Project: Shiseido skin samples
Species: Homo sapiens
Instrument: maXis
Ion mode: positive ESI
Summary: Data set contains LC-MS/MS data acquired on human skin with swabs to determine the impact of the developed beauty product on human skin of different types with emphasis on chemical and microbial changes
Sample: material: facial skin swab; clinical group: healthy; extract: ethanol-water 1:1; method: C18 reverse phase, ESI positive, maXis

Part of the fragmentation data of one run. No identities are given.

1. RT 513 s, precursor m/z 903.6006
167.0753	133
173.1146	168
267.1112	227
273.2165	276
298.9814	178
299.0516	187
309.2733	140
327.1776	197
370.2302	59
391.1951	168
403.2304	138
452.8846	103
486.3069	136
486.4042	70
501.3877	159
540.4237	150
541.8304	124
587.5561	140
604.6815	211
657.4644	145
703.4493	145
735.4340	91
736.4813	101
746.4146	164
767.5925	152
785.4979	96
832.4434	206
854.4506	72
863.2951	337
873.5612	119
877.9504	175
885.3036	204
894.7238	44
900.6536	126
901.2532	175
903.5904	999

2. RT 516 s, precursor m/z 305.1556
80.9516	57
107.0719	124
178.8535	45
194.8700	45
217.8870	111
240.8715	38
256.9243	32
263.8827	80
272.3197	14
279.9104	62
280.9055	97
281.9164	43
286.9019	58
303.1359	64
305.1566	999

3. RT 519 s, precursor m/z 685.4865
133.0858	159
161.1139	136
162.0157	154
173.0822	174
175.0976	121
175.1362	143
190.9007	85
219.0571	145
259.2067	123
267.1573	76
267.1815	127
281.3075	101
295.7093	188
300.2968	168
331.1732	107
339.3203	139
385.8291	90
388.2527	85
421.2449	121
428.1480	154
429.2984	147
474.7838	121
509.6691	127
514.3207	165
523.7646	92
538.3292	103
565.5630	174
587.4384	74
618.7245	159
626.4459	96
637.6859	74
642.6629	94
646.5646	119
657.4339	129
683.4918	119
685.4937	999

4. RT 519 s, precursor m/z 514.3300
113.9818	168
160.0663	868
172.8179	177
176.0374	700
190.9022	541
197.1122	663
229.1457	812
260.2218	794
266.0910	775
347.4030	243
347.7295	999
417.8988	756
430.7666	812
511.4207	607

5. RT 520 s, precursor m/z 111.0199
110.0708	909
111.0706	999
111.0904	811
111.1133	470

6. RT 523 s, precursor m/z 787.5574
200.1745	8
257.2544	18
268.8198	15
284.8256	30
298.2665	18
309.2755	11
310.2769	13
443.3154	14
452.7349	12
529.4349	9
536.8071	16
554.3690	16
560.3575	11
590.4034	15
604.4667	9
611.4015	18
612.9026	18
615.4178	15
634.4337	17
645.4412	12
659.4139	10
689.7786	18
715.4863	14
722.8485	15
729.4274	21
731.4770	8
743.1058	8
753.5239	10
757.0865	25
757.4973	10
768.9271	16
784.7321	17
784.9369	14
785.4214	14
785.7095	8
787.5565	999

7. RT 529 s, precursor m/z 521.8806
89.0601	304
144.1452	171
162.9081	261
177.1131	267
190.8989	999
192.8981	226
208.9125	239
218.9218	195
221.1344	223
231.0446	295
265.2695	149
281.3225	183
282.3228	199
289.1622	161
373.2262	375
373.7204	323
375.1848	267
376.1991	248
481.2500	366
482.2488	208
507.4787	195
513.8751	348
519.3893	180

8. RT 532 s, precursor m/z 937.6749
131.0671	106
227.2023	106
329.1540	112
438.3299	99
445.2777	102
495.8603	99
510.8956	100
560.5220	73
560.9670	145
571.9254	90
576.4210	79
581.0873	124
587.5446	72
598.6272	106
617.2156	88
654.4966	157
685.4736	63
773.6918	63
787.4886	124
813.5568	84
830.5605	69
849.5535	91
853.5522	78
855.5924	58
858.3776	85
858.5198	94
875.5351	70
886.2757	124
888.7806	51
933.5045	96
933.6456	369
934.6431	535
934.7057	90
935.6383	172
935.8121	75
937.6741	999

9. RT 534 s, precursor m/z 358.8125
138.0777	114
158.9588	415
190.8982	999
190.9701	325
238.0751	403
290.9537	662
293.9542	511
315.0886	493
337.8194	572
338.8088	608
356.9122	487
357.1858	409

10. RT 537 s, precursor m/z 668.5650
89.0569	49
131.0705	47
133.0831	103
134.0907	68
175.1311	59
177.1080	89
199.1662	56
215.1756	36
265.1690	45
283.2565	47
284.8174	31
284.8556	34
302.8276	38
311.2932	50
339.2431	48
361.2308	35
371.2266	80
476.4399	38
495.7644	37
496.7577	36
498.2809	28
498.8326	33
501.4113	35
537.1705	31
583.9714	34
603.6461	29
608.3824	33
621.4843	28
651.5453	90
652.5346	57
661.9267	34
665.5656	38
665.6797	52
666.4870	27
667.0096	44
668.5648	999

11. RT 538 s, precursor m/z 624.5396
80.9476	73
90.0618	68
107.0778	85
113.1374	72
133.0853	118
177.1156	170
178.1215	85
188.9064	46
190.9002	47
199.1700	68
206.1494	53
208.9103	50
209.9416	45
217.1028	47
221.1358	118
239.1386	51
252.9346	46
254.9856	49
308.2183	66
313.3038	53
322.9613	58
327.2014	303
328.2002	137
329.1990	72
331.9544	54
359.3800	50
372.1920	53
444.7503	53
464.8504	48
574.6807	56
607.5228	265
608.5202	53
609.5235	81
609.6480	44
622.0349	130
624.5428	999

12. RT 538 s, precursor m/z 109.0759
109.0769	999
109.1028	114

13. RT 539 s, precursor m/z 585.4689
117.0992	17
133.0819	7
208.9251	15
247.8741	14
250.8493	16
254.2349	13
275.8777	6
284.9116	10
347.9073	15
399.2628	15
447.9158	16
453.4348	15
455.4107	10
505.3227	11
537.5286	8
547.3167	9
582.7155	11
583.3021	23
585.4682	999

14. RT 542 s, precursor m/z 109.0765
96.0041	129
109.0783	999

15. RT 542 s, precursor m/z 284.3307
80.9611	20
89.0609	99
151.9015	31
175.0995	122
202.0486	134
213.8920	148
228.8929	131
256.9662	97
267.1509	141
267.1815	82
284.3319	999

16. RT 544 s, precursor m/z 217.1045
194.9522	106
217.1048	999

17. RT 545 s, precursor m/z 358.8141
188.9086	174
190.9014	999
219.0334	222
243.8496	121
244.8531	166
261.0714	126
296.2885	184
317.2393	156
336.8763	101
341.2500	172

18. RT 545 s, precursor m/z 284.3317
80.9468	167
203.8723	130
233.8953	138
235.0751	35
238.8729	97
238.9168	125
242.9691	103
251.9049	107
254.8958	90
261.8905	75
265.9326	119
266.8672	103
267.1718	35
279.9071	316
284.3314	999

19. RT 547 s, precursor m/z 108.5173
92.0504	999

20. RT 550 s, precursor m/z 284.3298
174.8640	140
215.8850	138
216.9126	40
220.8573	272
251.9056	154
261.8788	171
262.8948	140
267.8831	132
279.8971	329
280.9200	230
284.3274	999

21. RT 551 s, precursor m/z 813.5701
115.1116	23
199.1624	22
233.1697	11
239.0867	21
241.0494	29
283.2717	12
284.2643	10
306.9449	31
308.8275	14
310.8025	12
323.8638	20
478.9159	18
487.2891	7
490.8913	10
512.9604	19
530.0116	14
543.4285	15
552.9119	20
560.3400	18
574.3472	15
575.0660	12
630.8901	8
641.4075	48
649.5767	15
669.4696	25
705.4379	16
729.9421	13
739.4852	15
752.4699	12
778.6967	19
792.9058	26
794.9500	8
810.8718	12
811.6134	8
811.9861	17
813.5703	999

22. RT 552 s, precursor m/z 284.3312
80.9458	306
90.9766	265
148.9592	328
179.1112	67
184.8871	250
210.8810	231
216.9215	298
218.8811	336
221.1365	418
234.8959	489
239.1500	246
243.8856	269
248.9093	287
261.8924	999
279.9113	362

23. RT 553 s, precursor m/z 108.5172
83.2529	237
90.5095	999

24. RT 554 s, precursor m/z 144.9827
103.9579	134
121.9661	556
131.9592	113
144.9810	999

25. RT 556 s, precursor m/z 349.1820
82.9470	127
158.9643	106
179.9715	85
214.1433	98
226.0740	21
244.2854	33
244.9930	57
266.0156	100
280.9992	52
341.0847	22
347.1683	36
347.3537	95
349.1826	999

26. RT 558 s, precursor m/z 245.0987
163.1058	222
165.1074	210
197.9878	310
202.1024	166
221.0123	125
226.1777	106
242.0017	56
243.1228	56
245.0966	999

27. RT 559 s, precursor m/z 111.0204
76.8938	136
100.0158	999

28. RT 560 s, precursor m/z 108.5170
108.0542	999

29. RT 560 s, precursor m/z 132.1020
86.0929	505
111.0186	999
117.9582	620
121.9657	368

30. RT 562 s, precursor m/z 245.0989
107.9661	112
139.0944	100
176.0815	105
218.0919	150
219.0422	23
227.0974	36
243.2817	38
245.1020	999

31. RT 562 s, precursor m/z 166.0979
99.0895	999
122.0838	698
124.0858	986
125.0769	445
147.0580	867
148.0909	963

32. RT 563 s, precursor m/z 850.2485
117.1462	170
167.0807	179
223.0659	239
225.0371	163
226.0608	179
266.9968	190
281.0522	215
285.0071	525
297.0845	563
299.0582	545
300.0685	161
309.2207	219
318.0774	252
341.0267	168
342.0189	206
355.0705	999
357.0605	181
359.0323	505
369.1280	183
371.1021	512
372.1024	460
373.0729	199
410.8590	248
415.0255	192
429.0894	398
445.1201	527
446.1197	358
463.1284	232
504.1057	304
613.0253	188
653.3640	185
683.3030	168
808.0054	389
824.5115	174
847.6444	237
847.8218	266

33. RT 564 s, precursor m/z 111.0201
110.0697	999
111.0473	157
111.0690	126
111.0950	307

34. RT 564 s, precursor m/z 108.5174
90.5085	449
99.5076	423
108.5169	999

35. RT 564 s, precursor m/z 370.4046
155.0065	159
193.0970	249
325.1490	170
347.9490	200
368.3358	90
370.4033	999

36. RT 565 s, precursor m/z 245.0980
124.0878	396
202.4637	48
245.1010	999

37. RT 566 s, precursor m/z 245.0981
107.9686	175
124.0896	378
203.1576	214
245.0994	999

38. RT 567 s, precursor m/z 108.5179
107.9665	999
108.0541	768
108.0793	490

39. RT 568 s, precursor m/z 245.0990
80.9494	867
124.0844	999
209.1034	817

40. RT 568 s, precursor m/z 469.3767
104.9693	100
132.0980	85
162.9011	62
186.9634	71
188.9030	59
209.1172	97
226.9453	48
241.0477	69
249.1915	20
265.0761	84
272.9753	69
300.0975	105
336.7928	53
340.0890	90
356.8276	49
369.2602	66
391.2463	22
394.7386	87
400.0423	61
410.7545	43
451.3668	82
467.3352	82
469.3761	999
